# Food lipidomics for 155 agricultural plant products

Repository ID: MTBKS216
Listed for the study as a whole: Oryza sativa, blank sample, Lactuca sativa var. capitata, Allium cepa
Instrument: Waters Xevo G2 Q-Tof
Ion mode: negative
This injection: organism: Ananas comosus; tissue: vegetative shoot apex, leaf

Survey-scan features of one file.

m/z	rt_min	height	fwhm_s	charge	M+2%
927.497	0.40	3.6e2	7	-	-
999.510	0.40	2.2e2	5	-	-
134.865	0.41	8.6e2	3	-	-
102.950	0.41	7.1e2	5	-	-
132.868	0.41	4.4e2	6	-	-
895.470	0.41	4.2e2	7	-	-
728.247	0.41	2.4e2	3	-	-
999.544	0.41	2.3e2	5	-	-
322.715	0.42	8.6e2	7	-	-
222.904	0.42	3.7e2	4	-	-
107.025	0.42	2.1e2	4	-	-
622.389	0.43	3.0e2	2	-	-
1335.634	0.43	5.3e2	4	-	-
418.227	0.43	5.1e2	5	-	-
144.883	0.45	4.6e2	6	-	-
661.397	0.46	4.2e2	6	-	-
1433.636	0.47	7.2e2	5	-	-
882.457	0.47	5.2e2	5	-	-
794.440	0.47	3.7e2	6	-	-
418.734	0.47	3.0e2	2	-	-
157.932	0.47	2.4e2	2	-	-
308.991	0.47	2.5e2	3	-	-
865.477	0.47	2.5e2	5	-	-
135.022	0.47	2.0e2	9	-	-
929.474	0.48	7.6e2	9	-	-
275.026	0.48	7.3e2	2	-	-
439.237	0.48	5.2e2	4	-	-
155.001	0.48	3.0e2	4	-	-
1373.618	0.48	2.2e2	5	-	-
649.392	0.49	4.5e2	3	-	-
1041.524	0.49	4.4e2	3	-	-
142.889	0.49	3.1e2	6	-	-
1141.551	0.49	2.1e2	5	-	-
675.414	0.50	7.0e2	8	-	-
338.067	0.50	3.4e2	5	-	-
924.488	0.51	8.1e2	2	-	-
320.716	0.51	6.6e2	8	-	-
999.517	0.51	3.9e2	3	-	-
881.446	0.51	3.9e2	4	-	-
1401.638	0.51	3.9e2	11	-	-
